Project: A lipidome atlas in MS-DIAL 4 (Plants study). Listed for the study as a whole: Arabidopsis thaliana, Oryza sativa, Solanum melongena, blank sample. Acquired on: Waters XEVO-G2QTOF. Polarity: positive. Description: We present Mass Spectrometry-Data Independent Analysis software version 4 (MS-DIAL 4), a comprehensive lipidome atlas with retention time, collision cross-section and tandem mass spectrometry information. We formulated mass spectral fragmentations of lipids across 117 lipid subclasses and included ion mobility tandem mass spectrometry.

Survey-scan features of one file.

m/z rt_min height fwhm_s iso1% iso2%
393.292 7.37 4.7e2 4 - -
450.353 7.37 4.5e2 18 - -
413.273 7.37 4.5e2 7 - -
728.677 7.37 4.4e2 1 - -
156.136 7.37 3.9e2 2 - -
853.701 7.37 3.3e2 3 - -
955.673 7.37 2.9e2 3 - -
427.377 7.37 1.4e3 18 - -
768.676 7.37 1.1e3 1 - -
534.420 7.37 8.8e2 4 - -
841.691 7.37 7.6e2 4 - -
890.548 7.37 7.5e2 4 - -
830.667 7.37 6.2e2 4 - -
668.610 7.37 4.1e2 6 - -
420.323 7.37 3.8e2 2 - -
671.614 7.37 3.8e2 5 - -
915.558 7.37 3.0e2 2 - -
896.530 7.37 2.9e2 7 - -
279.156 7.38 1.9e3 6 - -
190.959 7.38 1.8e3 4 - -
835.675 7.38 8.5e2 2 - -
654.574 7.38 4.9e2 6 - -
568.418 7.38 4.9e2 5 - -
228.198 7.38 4.4e2 4 - -
139.044 7.38 4.3e2 2 - -
864.608 7.38 3.5e2 7 - -
198.160 7.38 3.4e2 3 - -
913.770 7.38 2.8e2 2 - -
980.280 7.38 1.6e3 4 - -
724.673 7.38 9.2e2 6 - -
709.636 7.38 8.3e2 4 - -
915.763 7.38 7.0e2 2 - -
806.738 7.38 5.1e2 4 - -
716.677 7.38 5.1e2 1 - -
948.776 7.38 4.4e2 2 - -
371.321 7.38 3.4e2 5 - -
984.260 7.38 3.4e2 3 - -
619.646 7.38 3.0e2 4 - -
981.281 7.39 1.6e3 3 - -
873.571 7.39 1.6e3 2 - -
891.550 7.39 6.3e2 1 - -
507.546 7.39 6.1e2 2 - -
758.550 7.39 5.6e2 2 - -
619.629 7.39 5.0e2 2 - -
726.695 7.39 4.8e2 2 - -
241.195 7.39 4.7e2 2 - -
724.654 7.39 4.5e2 4 - -
917.788 7.39 4.3e2 3 - -
836.706 7.39 3.8e2 4 - -
729.675 7.39 3.6e2 2 - -
725.667 7.39 3.5e2 3 - -
956.634 7.39 3.1e2 4 - -
893.540 7.39 2.1e3 3 - -
892.529 7.39 1.1e3 2 - -
983.268 7.39 9.1e2 3 45 -
553.433 7.39 7.2e2 2 - -
784.534 7.39 6.7e2 1 - -
1057.873 7.39 6.0e2 1 - -
596.485 7.39 5.7e2 9 - -
195.121 7.39 5.5e2 4 - -
114.091 7.39 4.1e2 2 - -
338.333 7.39 3.2e2 2 - -
982.279 7.40 1.6e3 3 - -
842.743 7.40 9.3e2 2 - -
507.559 7.40 7.6e2 3 - -
764.530 7.40 4.3e2 4 - -
118.089 7.40 4.1e2 3 - -
712.514 7.40 4.0e2 2 - -
1031.827 7.40 3.2e2 2 - -
748.617 7.40 3.0e2 4 - -
633.618 7.40 2.9e2 2 - -
690.480 7.40 2.8e2 3 - -
711.646 7.40 9.9e2 5 - -
637.654 7.40 7.7e2 4 - -
796.651 7.40 5.5e2 2 55 -
725.683 7.40 5.0e2 4 - -
945.805 7.40 5.0e2 3 - -
125.107 7.40 4.8e2 18 - -
1156.929 7.40 4.1e2 5 79 -
551.415 7.40 4.0e2 2 - -
891.039 7.40 3.9e2 2 - -
465.501 7.40 1.6e3 6 - -
1038.886 7.40 1.5e3 3 65 -
914.782 7.40 1.3e3 6 63 -
421.442 7.40 1.0e3 6 - -
706.626 7.40 9.9e2 4 - -
916.794 7.40 8.8e2 4 - -
663.620 7.40 7.6e2 1 - -
1033.852 7.40 6.6e2 2 - -
167.035 7.40 6.2e2 21 - -
970.842 7.40 6.0e2 4 - -
413.264 7.40 5.8e2 4 - -
850.762 7.40 4.2e2 2 - -
688.662 7.41 2.1e3 6 - -
1058.871 7.41 9.6e2 6 - -
881.741 7.41 7.7e2 5 - -
747.616 7.41 7.5e2 4 - -
111.093 7.41 6.8e2 15 - -
628.601 7.41 4.9e2 3 - -
508.556 7.41 4.7e2 3 - -
856.741 7.41 3.9e2 4 - -
682.624 7.41 3.9e2 3 - -
464.516 7.41 8.7e2 4 - -
781.546 7.41 7.2e2 2 - -
465.522 7.41 6.2e2 2 - -
918.808 7.41 6.0e2 6 - -
946.817 7.41 5.2e2 3 - -
908.520 7.41 3.9e2 6 - -
688.484 7.41 3.4e2 7 - -
872.691 7.41 3.3e2 3 - -
296.260 7.41 2.7e2 3 - -
392.286 7.42 2.5e3 29 - -
142.122 7.42 6.3e2 5 - -
730.693 7.42 4.8e2 3 - -
338.339 7.42 4.7e2 9 - -
419.307 7.42 3.8e2 5 - -
684.624 7.42 3.7e2 5 - -
714.522 7.42 3.7e2 6 - -
689.656 7.43 1.5e3 5 43 -
149.024 7.43 1.4e3 69 - -
756.550 7.43 7.2e2 3 - -
908.763 7.43 7.0e2 6 68 -
982.807 7.43 6.0e2 4 - -
1033.838 7.43 4.6e2 6 - -
726.653 7.43 3.8e2 5 - -
784.590 7.43 3.0e2 5 - -
941.789 7.44 2.2e3 5 - -
682.644 7.44 2.0e3 6 - -
602.586 7.44 1.4e3 4 26 -
1032.849 7.44 8.7e2 6 - -
121.123 7.44 7.2e2 14 - -
943.809 7.44 6.8e2 3 - -
981.822 7.44 6.0e2 6 - -
712.491 7.44 5.5e2 7 - -
199.170 7.44 4.2e2 9 - -
700.657 7.46 2.0e3 6 - -
678.620 7.46 1.0e3 7 - -
701.673 7.46 8.7e2 8 - -
714.669 7.46 7.7e2 7 - -
1057.868 7.46 6.4e2 5 - -
657.612 7.46 5.9e2 8 - -
444.403 7.46 5.7e2 5 - -
679.640 7.46 4.4e2 5 - -
1331.234 7.48 1.9e3 4 - -
683.654 7.48 1.5e3 6 - -
741.687 7.48 8.3e2 6 68 -
191.180 7.48 6.6e2 7 - -
780.537 7.48 4.9e2 14 - -
682.658 7.50 1.3e3 8 - -
907.754 7.50 8.7e2 8 - -
691.641 7.50 8.1e2 6 - -
850.748 7.50 3.2e2 7 - -
436.336 7.50 3.0e2 11 - -
896.777 7.52 2.4e3 10 - -
1008.815 7.52 2.4e3 7 - -
768.686 7.52 2.3e3 9 - -
920.774 7.52 2.1e3 7 - -
672.630 7.52 1.2e3 9 46 -
966.812 7.52 6.2e2 7 - -
1516.171 7.52 2.8e2 6 - -
893.554 7.54 1.4e3 9 - -
627.568 7.54 1.0e3 4 - -
639.642 7.54 1.0e3 5 - -
636.584 7.54 8.4e2 7 - -
894.530 7.54 7.9e2 13 - -
681.622 7.54 6.7e2 8 - -
854.719 7.56 2.6e3 5 - -
621.617 7.56 9.1e2 10 - -
677.586 7.56 8.2e2 9 - -
548.531 7.56 5.5e2 7 - -
782.550 7.56 5.2e2 11 - -
778.530 7.56 3.8e2 12 - -
676.601 7.59 1.5e3 6 - -
745.658 7.59 1.2e3 12 - -
534.422 7.59 9.0e2 10 - -
947.855 7.59 3.3e2 9 - -
125.111 7.59 3.0e2 13 - -
780.563 7.59 2.9e2 11 - -
782.655 7.62 1.8e3 8 - -
680.617 7.62 9.8e2 3 - -
688.491 7.62 4.5e2 6 - -
857.753 7.62 4.3e2 10 - -
371.320 7.62 3.4e2 7 - -
296.332 7.64 9.4e2 5 - -
690.499 7.64 6.0e2 14 - -
241.198 7.64 5.1e2 13 - -
676.613 7.64 4.8e2 8 - -
111.117 7.64 4.4e2 3 - -
393.289 7.64 3.8e2 11 - -
995.881 7.64 3.0e2 8 - -
226.185 7.64 2.9e2 4 - -
916.799 7.65 1.8e3 8 84 -
538.382 7.65 5.8e2 8 - -
696.628 7.65 3.8e2 5 - -
778.538 7.65 3.6e2 26 - -
188.959 7.66 1.7e3 29 - -
190.958 7.66 1.6e3 32 - -
1008.835 7.66 1.3e3 11 79 -
279.164 7.66 1.2e3 6 - -
667.458 7.66 6.4e2 3 - -
782.569 7.66 5.8e2 6 - -
698.645 7.66 5.1e2 3 - -
630.579 7.66 4.6e2 5 - -
561.507 7.66 2.8e2 10 - -
716.689 7.68 2.6e3 5 - -
861.740 7.68 1.6e3 5 - -
391.335 7.68 1.4e3 8 36 -
893.525 7.68 1.0e3 14 - -
684.628 7.68 9.7e2 6 - -
279.161 7.68 9.7e2 25 - -
203.181 7.68 8.3e2 12 - -
407.364 7.68 7.2e2 5 - -
688.482 7.68 6.0e2 13 - -
756.546 7.68 5.1e2 13 - -
845.738 7.68 4.9e2 8 - -
712.488 7.68 4.9e2 13 - -
1181.776 7.70 1.6e3 8 88 -
1179.784 7.70 1.5e3 7 - -
597.431 7.70 1.3e3 7 - -
551.422 7.70 1.3e3 12 - -
171.149 7.70 9.9e2 20 - -
643.439 7.70 8.4e2 10 - -
449.336 7.70 8.0e2 23 - -
747.601 7.70 8.0e2 10 - -
251.186 7.70 7.5e2 33 - -
121.125 7.70 6.3e2 33 - -
419.316 7.70 6.2e2 21 - -
552.432 7.70 6.2e2 7 - -
714.503 7.70 6.1e2 47 - -
457.385 7.70 4.5e2 8 - -
754.701 7.70 4.4e2 7 - -
137.131 7.70 4.3e2 6 - -
371.314 7.70 3.6e2 20 - -
908.519 7.70 3.5e2 9 - -
139.125 7.70 3.4e2 44 - -
876.801 7.70 3.2e2 10 - -
715.515 7.70 3.2e2 5 - -
652.660 7.72 2.7e3 9 - -
708.632 7.72 2.6e3 6 - -
149.932 7.72 2.1e3 18 - -
147.932 7.72 1.8e3 19 - -
942.811 7.72 1.5e3 16 - -
792.701 7.72 1.1e3 5 - -
810.673 7.72 9.6e2 10 - -
445.381 7.72 9.1e2 7 - -
397.387 7.72 9.0e2 7 - -
444.378 7.72 8.7e2 6 - -
944.825 7.72 8.3e2 8 - -
685.636 7.72 7.6e2 6 - -
569.434 7.72 6.7e2 10 - -
268.222 7.72 6.7e2 6 - -
251.191 7.72 6.6e2 16 - -
413.320 7.72 6.4e2 18 - -
889.545 7.72 4.4e2 22 143 -
940.811 7.72 2.9e2 9 - -
653.657 7.75 2.2e3 9 - -
655.618 7.75 2.1e3 9 - -
642.620 7.75 1.6e3 7 - -
635.637 7.75 1.5e3 5 55 -
878.756 7.75 1.1e3 7 - -
368.338 7.75 7.7e2 7 - -
747.657 7.75 6.1e2 9 - -
125.107 7.75 5.2e2 22 - -
983.826 7.75 3.4e2 9 - -
721.687 7.75 3.2e2 6 - -
676.629 7.75 3.0e2 11 - -
764.632 7.77 2.6e3 10 54 -
654.603 7.77 1.4e3 9 - -
883.755 7.77 1.1e3 23 - -
981.836 7.77 4.9e2 9 - -
114.092 7.77 4.9e2 22 - -
1010.838 7.79 1.9e3 7 73 -
915.680 7.79 1.6e3 7 - -
895.541 7.79 1.2e3 12 - -
908.773 7.79 1.2e3 6 - -
970.829 7.79 1.2e3 9 - -
680.628 7.79 1.0e3 6 - -
1055.300 7.79 9.4e2 7 - -
950.789 7.79 7.8e2 8 - -
974.832 7.79 5.2e2 17 - -
156.140 7.79 3.9e2 31 - -
968.813 7.82 1.1e3 7 - -
680.668 7.82 7.6e2 15 - -
785.702 7.82 6.6e2 9 - -
690.505 7.82 5.3e2 26 - -
656.620 7.84 2.4e3 9 41 -
692.697 7.84 5.2e2 7 - -
966.817 7.84 4.0e2 9 - -
923.763 7.86 1.1e3 10 - -
747.683 7.86 6.5e2 11 - -
118.088 7.86 2.9e2 17 - -
994.856 7.87 1.9e3 7 93 33
167.036 7.87 5.4e2 29 - -
907.518 7.87 5.2e2 7 - -
444.402 7.87 4.3e2 24 - -
694.676 7.90 1.0e3 11 - -
883.737 7.90 7.0e2 11 - -
884.749 7.90 6.3e2 7 - -
712.479 7.90 5.5e2 15 - -
782.575 7.90 3.8e2 15 - -
535.575 7.90 3.3e2 9 - -
794.677 7.94 2.4e3 9 - -
788.575 7.94 1.6e3 9 - -
823.679 7.94 1.0e3 8 - -
752.645 7.94 7.5e2 10 - -
886.776 7.94 6.7e2 18 - -
746.675 7.94 6.2e2 11 - -
860.528 7.94 4.6e2 8 - -
493.548 7.94 3.1e2 10 - -
714.491 7.97 5.8e2 7 - -
908.748 7.97 4.4e2 10 - -
193.143 7.97 3.2e2 16 - -
759.559 7.97 3.1e2 16 - -
409.384 8.00 2.0e3 12 - -
1037.867 8.00 1.0e3 10 - -
710.677 8.00 9.3e2 7 - -
393.294 8.00 5.1e2 12 - -
688.491 8.00 3.0e2 14 - -
716.519 8.00 2.9e2 15 - -
986.828 8.03 2.3e3 5 - -
927.793 8.03 1.1e3 14 - -
965.859 8.03 4.4e2 13 - -
873.570 8.06 7.3e2 20 - -
917.693 8.09 2.6e3 5 - -
1012.851 8.09 2.6e3 4 58 -
910.784 8.09 1.7e3 6 - -
952.802 8.09 1.3e3 7 - -
1036.870 8.09 1.2e3 17 - -
1026.867 8.09 9.4e2 9 - -
149.030 8.09 7.2e2 9 - -
998.813 8.09 3.9e2 13 - -
833.732 8.09 3.9e2 6 - -
903.725 8.11 1.7e3 7 - -
279.158 8.11 8.5e2 24 - -
824.756 8.11 4.6e2 16 - -
114.093 8.11 3.5e2 34 - -
328.321 8.13 2.6e3 5 - -
1057.868 8.13 2.1e3 7 66 -
392.288 8.13 2.0e3 63 - -
607.619 8.13 1.7e3 7 - -
967.820 8.13 1.6e3 9 - -
1008.858 8.13 1.1e3 4 - -
970.821 8.13 8.9e2 10 - -
860.763 8.13 6.9e2 8 - -
759.677 8.13 5.7e2 7 - -
782.725 8.13 4.5e2 11 - -
782.558 8.13 3.7e2 12 - -
125.108 8.13 3.4e2 24 - -
755.731 8.15 1.6e3 7 - -
658.617 8.15 1.3e3 11 - -
690.516 8.15 3.9e2 15 - -
800.733 8.15 3.1e2 16 - -
1107.696 8.15 3.0e2 13 - -
944.716 8.17 1.3e3 7 50 -
228.196 8.17 5.1e2 44 - -
659.612 8.17 4.5e2 7 - -
699.645 8.17 2.8e2 7 - -
693.710 8.20 1.8e3 7 - -
604.605 8.20 1.2e3 8 - -
330.337 8.20 1.1e3 6 - -
993.820 8.20 7.6e2 7 - -
450.351 8.20 4.3e2 14 - -
419.318 8.20 4.2e2 8 - -
978.846 8.20 3.7e2 14 - -
950.812 8.22 1.9e3 10 92 -
936.800 8.22 1.4e3 8 - -
680.687 8.22 9.1e2 15 - -
675.705 8.22 5.7e2 12 - -
924.691 8.22 5.6e2 9 - -
723.667 8.22 5.5e2 8 - -
677.685 8.24 2.6e3 7 - -
884.768 8.24 2.0e3 8 80 -
735.731 8.24 1.7e3 8 - -
630.622 8.24 1.4e3 5 - -
794.715 8.24 1.3e3 9 - -
812.628 8.24 1.1e3 7 - -
851.719 8.26 1.5e3 12 - -
949.829 8.26 9.8e2 8 - -
726.695 8.26 8.4e2 12 - -
549.515 8.26 7.9e2 10 - -
889.801 8.26 7.4e2 12 - -
725.694 8.26 7.1e2 11 - -
410.383 8.26 6.8e2 12 - -
395.362 8.26 4.2e2 6 - -
850.768 8.26 3.7e2 11 - -
156.111 8.26 3.1e2 18 - -
726.671 8.29 1.8e3 7 - -
856.773 8.29 1.7e3 7 60 -
710.648 8.29 1.6e3 9 - -
1022.887 8.29 1.2e3 6 - -
993.881 8.29 1.0e3 12 - -
917.825 8.29 6.6e2 8 - -
689.603 8.29 6.3e2 12 - -
962.835 8.29 5.6e2 12 - -
764.523 8.29 3.0e2 11 - -
942.799 8.31 1.7e3 11 - -
886.790 8.31 1.6e3 9 - -
894.702 8.31 1.4e3 5 - -
709.677 8.31 8.5e2 14 - -
947.810 8.31 8.0e2 6 - -
